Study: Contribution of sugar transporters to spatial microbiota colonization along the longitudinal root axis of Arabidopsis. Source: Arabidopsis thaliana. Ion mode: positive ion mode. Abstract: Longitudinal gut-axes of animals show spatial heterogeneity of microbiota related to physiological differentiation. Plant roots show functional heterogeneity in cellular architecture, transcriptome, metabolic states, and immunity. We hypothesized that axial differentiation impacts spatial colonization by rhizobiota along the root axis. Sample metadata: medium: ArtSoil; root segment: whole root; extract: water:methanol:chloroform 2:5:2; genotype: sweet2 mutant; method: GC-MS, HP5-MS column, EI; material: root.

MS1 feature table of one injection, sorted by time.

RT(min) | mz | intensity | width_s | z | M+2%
16.92 | 91.0 | 1.2e4 | 2 | - | -
16.92 | 121.1 | 1.1e4 | 2 | - | -
16.92 | 133.0 | 8.4e3 | 3 | - | -
16.92 | 173.1 | 5.5e3 | 2 | - | -
16.92 | 171.1 | 3.6e3 | 4 | - | -
16.92 | 350.2 | 3.4e3 | 2 | 1 | -
16.92 | 164.1 | 3.2e3 | 2 | - | -
16.92 | 187.1 | 3.0e3 | 2 | - | -
16.92 | 61.0 | 2.8e3 | 3 | - | -
16.92 | 177.1 | 2.7e3 | 2 | - | -
16.92 | 243.1 | 2.3e3 | 7 | - | -
16.92 | 66.0 | 4.2e3 | 3 | - | -
16.92 | 143.0 | 3.2e3 | 6 | - | -
16.93 | 101.0 | 2.2e3 | 3 | - | -
16.94 | 339.3 | 1.7e4 | 2 | - | -
16.96 | 103.0 | 7.0e3 | 2 | - | -
16.96 | 305.1 | 4.0e3 | 2 | - | -
16.96 | 337.2 | 3.7e3 | 2 | 1 | -
16.97 | 217.1 | 1.7e4 | 2 | - | -
16.97 | 262.1 | 5.9e3 | 2 | 1 | -
16.97 | 394.2 | 5.3e3 | 2 | - | -
16.97 | 189.1 | 4.5e3 | 2 | - | -
16.97 | 365.2 | 3.3e3 | 2 | - | -
16.97 | 172.0 | 3.0e3 | 2 | - | -
16.97 | 202.1 | 2.9e3 | 2 | - | -
16.97 | 364.2 | 6.0e3 | 2 | - | -
16.97 | 393.1 | 3.7e3 | 2 | - | -
16.97 | 277.1 | 2.8e3 | 2 | - | -
16.97 | 219.0 | 2.8e3 | 3 | - | -
16.97 | 395.2 | 2.7e3 | 2 | - | -
16.97 | 221.0 | 3.6e3 | 4 | - | -
16.99 | 357.2 | 2.1e4 | 2 | 1 | 14
16.99 | 372.2 | 3.5e3 | 1 | 1 | 20
17.05 | 91.0 | 4.8e3 | 2 | - | -
17.05 | 88.0 | 2.5e3 | 2 | - | -
17.05 | 134.0 | 2.2e4 | 2 | - | -
17.05 | 111.1 | 1.9e4 | 2 | - | -
17.05 | 71.1 | 1.8e4 | 2 | - | -
17.05 | 271.2 | 1.6e4 | 2 | 1 | 16
17.05 | 72.1 | 1.5e4 | 2 | - | -
17.05 | 84.1 | 1.4e4 | 2 | - | -
17.05 | 109.1 | 1.3e4 | 2 | - | -
17.05 | 215.1 | 1.3e4 | 2 | 1 | -
17.05 | 61.0 | 1.2e4 | 2 | 1 | 7
17.05 | 89.0 | 1.2e4 | 2 | - | -
17.05 | 99.1 | 1.1e4 | 2 | - | -
17.05 | 70.1 | 1.0e4 | 2 | - | -
17.05 | 112.1 | 9.7e3 | 2 | - | -
17.05 | 135.1 | 8.8e3 | 2 | - | -
17.05 | 173.1 | 8.8e3 | 2 | - | -
17.05 | 199.1 | 8.0e3 | 2 | - | -
17.05 | 285.2 | 7.4e3 | 2 | 1 | -
17.05 | 154.1 | 7.3e3 | 2 | - | -
17.05 | 93.0 | 7.1e3 | 2 | - | -
17.05 | 96.1 | 7.0e3 | 2 | - | -
17.05 | 107.0 | 6.8e3 | 2 | - | -
17.05 | 125.1 | 6.7e3 | 2 | - | -
17.05 | 157.0 | 6.5e3 | 2 | - | -
17.05 | 174.1 | 6.3e3 | 2 | - | -
17.05 | 123.1 | 6.0e3 | 1 | - | -
17.05 | 82.1 | 5.9e3 | 2 | - | -
17.05 | 68.1 | 5.4e3 | 2 | - | -
17.05 | 339.2 | 4.5e3 | 2 | - | -
17.05 | 210.2 | 4.2e3 | 2 | - | -
17.05 | 167.1 | 3.2e3 | 2 | - | -
17.05 | 140.1 | 2.8e3 | 2 | - | -
17.05 | 163.1 | 2.4e3 | 2 | - | -
17.06 | 67.1 | 1.9e4 | 2 | - | -
17.06 | 171.1 | 1.9e4 | 2 | - | -
17.06 | 241.2 | 1.3e4 | 2 | - | -
17.06 | 85.1 | 1.3e4 | 2 | - | -
17.06 | 188.1 | 1.3e4 | 2 | - | -
17.06 | 327.3 | 1.1e4 | 2 | 1 | -
17.06 | 105.0 | 1.1e4 | 2 | - | -
17.06 | 311.2 | 7.9e3 | 2 | 1 | -
17.06 | 229.1 | 7.9e3 | 2 | - | -
17.06 | 355.3 | 7.1e3 | 2 | - | -
17.06 | 121.1 | 6.6e3 | 2 | - | -
17.06 | 223.2 | 6.3e3 | 2 | - | -
17.06 | 115.0 | 6.1e3 | 2 | - | -
17.06 | 283.2 | 5.9e3 | 2 | 1 | -
17.06 | 213.1 | 5.9e3 | 2 | - | -
17.06 | 101.0 | 5.8e3 | 2 | - | -
17.06 | 269.2 | 5.3e3 | 2 | - | -
17.06 | 87.0 | 4.9e3 | 2 | - | -
17.06 | 86.1 | 4.3e3 | 2 | - | -
17.06 | 113.0 | 4.3e3 | 2 | - | -
17.06 | 172.0 | 4.2e3 | 2 | - | -
17.06 | 126.0 | 4.0e3 | 2 | - | -
17.06 | 189.1 | 3.6e3 | 3 | - | -
17.06 | 168.1 | 3.2e3 | 2 | - | -
17.06 | 153.1 | 3.2e3 | 2 | - | -
17.06 | 139.1 | 3.1e3 | 2 | - | -
17.06 | 110.1 | 3.1e3 | 2 | - | -
17.06 | 219.1 | 2.8e3 | 6 | - | -
17.06 | 200.1 | 2.7e3 | 3 | - | -
17.06 | 137.1 | 2.5e3 | 2 | - | -
17.08 | 291.1 | 1.2e4 | 2 | - | -
17.08 | 292.1 | 4.1e3 | 2 | - | -
17.09 | 333.1 | 2.5e3 | 3 | - | -
